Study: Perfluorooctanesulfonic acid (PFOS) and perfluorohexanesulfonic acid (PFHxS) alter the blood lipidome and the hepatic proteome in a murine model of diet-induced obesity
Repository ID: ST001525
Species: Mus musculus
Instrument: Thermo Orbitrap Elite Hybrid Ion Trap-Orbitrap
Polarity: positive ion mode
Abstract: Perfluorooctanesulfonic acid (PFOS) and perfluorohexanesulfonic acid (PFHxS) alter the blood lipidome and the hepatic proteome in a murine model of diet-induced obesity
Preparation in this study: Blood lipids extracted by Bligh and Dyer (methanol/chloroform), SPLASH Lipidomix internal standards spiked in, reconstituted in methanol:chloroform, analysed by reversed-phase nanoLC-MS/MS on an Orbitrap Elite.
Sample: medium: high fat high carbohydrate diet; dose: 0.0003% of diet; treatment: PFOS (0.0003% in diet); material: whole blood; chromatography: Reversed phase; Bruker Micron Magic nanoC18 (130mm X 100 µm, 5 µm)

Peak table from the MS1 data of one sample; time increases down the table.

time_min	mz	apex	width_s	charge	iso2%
40.35	619.401	1.1e4	16	1	-
40.35	353.344	1.0e4	80	1	-
40.35	369.125	7.1e3	12	-	-
40.35	855.205	5.3e3	197	1	51
40.35	614.446	3.1e3	13	-	-
40.35	717.457	1.6e3	131	-	-
40.35	405.961	1.2e3	42	-	-
40.35	354.693	1.1e3	23	-	-
40.35	543.099	9.2e2	25	-	-
40.40	531.349	7.4e3	11	1	-
40.40	781.186	4.5e3	201	-	-
40.40	1074.305	4.0e3	82	-	-
40.40	924.268	3.9e3	82	1	68
40.40	1078.262	3.7e3	73	-	-
40.40	1146.325	1.6e3	63	-	-
40.40	1001.286	1.5e3	80	-	-
40.40	610.985	1.4e3	86	-	-
40.40	383.101	1.3e3	118	-	-
40.40	584.375	1.3e3	45	-	-
40.40	507.065	1.2e3	54	-	-
40.40	804.506	1.1e3	39	-	-
40.40	469.098	1.0e3	29	-	-
40.40	735.485	9.1e2	24	-	-
40.45	1072.306	4.7e3	80	-	-
40.45	651.143	4.4e3	82	-	-
40.45	487.323	4.3e3	11	-	-
40.45	453.140	3.7e3	50	1	-
40.45	683.432	3.6e3	15	1	-
40.45	560.378	1.8e3	13	-	-
40.45	661.451	1.7e3	15	-	-
40.45	727.459	1.7e3	11	-	-
40.45	604.405	1.5e3	13	-	-
40.45	726.163	1.4e3	116	-	-
40.45	705.477	1.3e3	11	-	-
40.45	537.148	1.2e3	77	-	-
40.45	354.791	9.7e2	17	-	-
40.45	400.005	9.3e2	79	-	-
40.45	768.553	9.2e2	34	-	-
40.49	521.117	6.5e3	55	1	25
40.49	639.406	5.5e3	17	1	-
40.49	399.272	3.0e3	15	-	-
40.49	433.255	2.7e3	14	-	-
40.49	634.451	2.2e3	19	-	-
40.49	521.307	1.8e3	11	-	-
40.49	617.425	1.7e3	17	-	-
40.49	669.172	1.7e3	116	-	-
40.49	565.334	1.6e3	13	-	-
40.49	477.282	1.5e3	17	-	-
40.49	415.357	1.1e3	89	-	-
40.49	911.236	1.0e3	54	-	-
40.49	1001.572	9.0e2	52	-	-
40.53	595.380	6.5e3	18	1	-
40.53	590.424	2.0e3	16	-	-
40.53	573.398	1.5e3	21	-	-
40.53	433.065	1.5e3	108	-	-
40.53	475.039	1.3e3	20	-	-
40.53	595.583	1.2e3	46	-	-
40.53	626.038	1.0e3	61	-	-
40.53	809.517	9.3e2	12	-	-
40.59	551.354	9.1e3	16	1	-
40.59	639.071	2.0e3	156	-	-
40.59	529.372	2.0e3	14	-	-
40.59	581.101	1.9e3	135	-	-
40.59	546.399	1.9e3	12	-	-
40.59	787.504	1.5e3	41	2	-
40.59	765.490	1.2e3	32	2	-
40.59	606.889	1.2e3	54	-	-
40.59	490.107	1.0e3	19	-	-
40.59	454.142	9.4e2	32	-	-
40.59	372.347	8.8e2	24	-	-
40.63	463.302	1.5e4	16	1	-
40.63	507.328	1.4e4	13	1	-
40.63	639.627	5.6e3	75	-	-
40.63	930.224	3.1e3	63	-	-
40.63	441.321	2.3e3	16	-	-
40.63	485.346	1.7e3	13	-	-
40.63	354.715	1.2e3	35	-	-
40.63	355.415	1.2e3	30	-	-
40.63	354.730	1.1e3	69	-	-
40.63	564.125	8.9e2	33	-	-
40.66	419.277	1.6e4	16	1	-
40.66	635.129	8.5e3	85	1	34
40.66	908.237	2.7e3	82	1	67
40.66	395.102	1.8e3	56	-	-
40.66	839.174	1.3e3	58	-	-
40.66	1006.243	9.9e2	32	-	-
40.66	627.534	8.9e2	21	-	-
40.69	375.250	6.1e3	16	-	-
40.69	425.215	6.0e3	9	-	-
40.69	631.190	2.1e3	85	-	-
40.69	355.503	1.4e3	18	-	-
40.69	355.528	1.2e3	12	-	-
40.69	367.336	1.1e3	43	-	-
40.69	370.355	9.3e2	31	-	-
40.71	374.102	4.0e3	16	-	-
40.71	355.555	1.1e3	27	-	-
40.71	354.584	1.0e3	67	-	-
40.74	1148.325	1.2e3	60	-	-
40.79	595.135	3.4e3	50	1	31
40.79	743.979	1.4e3	31	-	-
